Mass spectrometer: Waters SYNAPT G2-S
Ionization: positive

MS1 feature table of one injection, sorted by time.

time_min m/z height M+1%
13.75 897.678 2.7e2 -
13.75 762.595 2.7e2 -
13.75 959.713 2.4e2 -
13.77 339.289 4.7e2 -
13.77 926.716 3.5e2 -
13.77 613.557 3.4e2 -
13.77 605.479 5.7e2 -
13.77 961.782 3.7e2 -
13.77 900.687 3.5e2 -
13.77 345.246 2.9e2 -
13.77 383.307 2.7e2 -
13.77 275.200 2.0e2 -
13.78 631.483 4.7e2 -
13.78 617.512 4.5e2 -
13.78 421.354 3.0e2 -
13.79 946.784 5.9e2 -
13.79 835.538 4.8e2 -
13.79 465.358 4.1e2 -
13.79 411.306 4.0e2 -
13.79 772.619 3.9e2 -
13.79 850.493 3.2e2 -
13.79 165.991 3.2e2 -
13.79 945.705 3.2e2 -
13.79 827.561 2.9e2 -
13.79 934.729 2.4e2 -
13.79 725.521 5.5e2 -
13.79 869.721 5.2e2 -
13.79 947.500 5.1e2 -
13.79 342.306 4.9e2 -
13.79 925.708 4.6e2 -
13.79 949.516 4.6e2 -
13.79 628.602 4.5e2 -
13.79 603.592 4.1e2 -
13.79 914.585 4.1e2 -
13.79 439.380 3.4e2 -
13.79 962.776 2.9e2 -
13.79 863.677 2.1e2 -
13.80 301.288 4.8e2 -
13.80 277.217 3.4e2 -
13.80 948.797 3.4e2 -
13.80 814.508 3.3e2 -
13.80 195.123 3.3e2 -
13.80 615.532 3.3e2 -
13.80 801.588 3.0e2 -
13.80 659.514 3.0e2 -
13.80 712.608 2.9e2 -
13.80 633.505 2.6e2 -
13.81 133.085 3.3e2 -
13.81 399.249 2.9e2 -
13.81 761.584 2.7e2 -
13.81 902.514 6.2e2 -
13.81 927.691 5.6e2 -
13.81 468.376 4.8e2 -
13.81 787.581 3.9e2 -
13.81 134.069 3.4e2 -
13.81 947.809 3.3e2 -
13.81 989.812 2.9e2 -
13.81 973.706 2.7e2 -
13.82 978.762 2.8e2 -
13.83 616.500 4.1e2 -
13.83 904.762 3.9e2 -
13.83 799.569 3.6e2 -
13.83 923.692 3.5e2 69
13.83 413.266 3.2e2 -
13.83 926.703 5.3e2 -
13.83 793.679 5.1e2 -
13.83 913.744 4.4e2 -
13.83 759.573 4.0e2 -
13.83 627.462 3.3e2 -
13.83 948.507 3.3e2 -
13.83 241.236 3.2e2 -
13.83 169.965 2.4e2 -
13.83 907.521 5.8e2 67
13.83 839.553 4.6e2 -
13.83 549.489 4.6e2 -
13.83 124.087 4.5e2 -
13.83 523.472 3.8e2 -
13.83 899.696 3.8e2 -
13.83 465.381 3.7e2 -
13.83 860.548 3.6e2 -
13.83 136.062 3.4e2 -
13.83 399.327 3.0e2 -
13.83 571.462 2.8e2 -
13.83 838.638 2.2e2 -
13.84 740.638 5.1e2 -
13.84 813.591 4.5e2 -
13.84 941.710 4.4e2 62
13.84 794.603 3.8e2 -
13.84 580.527 3.6e2 -
13.84 817.578 3.6e2 -
13.84 140.003 3.1e2 -
13.84 935.720 3.0e2 -
13.84 908.703 2.9e2 -
13.84 930.538 2.8e2 -
13.84 837.653 2.8e2 73
13.84 840.580 5.5e2 -
13.84 628.499 4.2e2 -
13.84 790.586 4.0e2 -
13.84 583.325 3.9e2 -
13.84 613.484 3.6e2 -
13.84 521.345 3.4e2 -
13.85 762.530 3.1e2 -
13.87 527.388 5.6e2 -
13.87 953.743 5.4e2 -
13.87 925.701 4.5e2 -
13.87 789.597 3.4e2 -
13.87 814.501 3.0e2 -
13.87 934.636 5.9e2 -
13.87 643.561 5.4e2 -
13.87 794.678 5.4e2 -
13.87 281.249 4.7e2 -
13.87 923.701 4.2e2 -
13.87 871.739 3.8e2 -
13.87 776.640 3.2e2 -
13.87 959.725 3.1e2 -
13.87 884.703 2.9e2 -
13.87 497.392 2.8e2 -
13.87 554.461 2.7e2 -
13.87 468.391 2.6e2 -
13.91 964.794 6.1e2 -
13.91 948.790 5.6e2 -
13.91 943.720 4.3e2 -
13.91 556.443 4.0e2 -
13.91 827.564 3.7e2 -
13.91 752.640 3.5e2 -
13.91 933.722 3.1e2 -
13.93 813.505 5.8e2 -
13.93 935.731 4.3e2 -
13.93 630.616 4.1e2 -
13.93 590.589 2.6e2 -
13.96 908.526 3.5e2 -
13.96 849.654 2.5e2 -
13.96 803.606 2.4e2 -
13.96 810.527 6.2e2 -
13.96 869.559 4.3e2 -
13.96 630.345 4.2e2 -
13.96 629.583 4.1e2 -
13.96 377.326 4.1e2 -
13.96 835.631 3.8e2 -
13.96 848.540 3.8e2 -
13.96 365.279 3.7e2 -
13.96 923.500 3.5e2 -
13.96 603.323 3.2e2 -
13.96 645.311 2.7e2 -
13.96 717.526 2.6e2 -
13.96 931.753 2.3e2 -
13.96 290.086 2.2e2 -
13.97 815.549 6.1e2 -
13.97 797.625 5.3e2 -
13.97 883.707 5.2e2 -
13.97 912.729 5.2e2 -
13.97 924.567 4.6e2 -
13.97 355.284 4.4e2 -
13.97 739.629 3.9e2 -
13.97 957.715 3.7e2 -
13.97 819.514 3.7e2 -
13.97 696.574 3.5e2 -
13.97 947.637 3.3e2 -
13.97 507.401 3.3e2 -
13.97 329.316 2.9e2 -
13.97 799.576 2.9e2 -
13.97 643.318 2.9e2 -
13.97 773.619 2.8e2 -
13.97 966.718 2.1e2 -
13.98 269.226 5.4e2 -
13.98 590.486 3.8e2 -
13.98 312.367 3.8e2 -
13.98 421.349 3.7e2 -
13.98 950.796 2.8e2 -
13.99 591.536 6.0e2 -
13.99 925.699 4.5e2 -
13.99 648.350 3.8e2 -
13.99 862.557 3.4e2 -
13.99 813.603 3.0e2 -
14.00 749.510 5.4e2 -
14.00 935.651 5.3e2 -
14.00 904.759 4.0e2 -
14.00 945.715 3.4e2 -
14.00 923.550 2.6e2 -
14.00 627.468 2.1e2 -
14.01 914.569 5.5e2 -
14.01 441.322 5.0e2 -
14.01 647.558 4.5e2 -
14.01 393.298 3.3e2 -
14.01 118.042 3.2e2 -
14.01 901.506 5.7e2 -
14.01 282.279 5.1e2 -
14.01 658.502 4.8e2 -
14.01 371.325 4.1e2 -
14.01 605.473 3.9e2 -
14.01 933.617 3.9e2 -
14.01 361.366 3.7e2 -
14.01 799.558 3.5e2 -
14.01 823.642 2.4e2 -
14.01 993.774 2.2e2 -
14.02 651.543 4.1e2 -
14.02 606.556 4.1e2 -
14.02 686.554 3.8e2 -
14.02 602.522 3.7e2 -
14.02 850.506 3.6e2 -
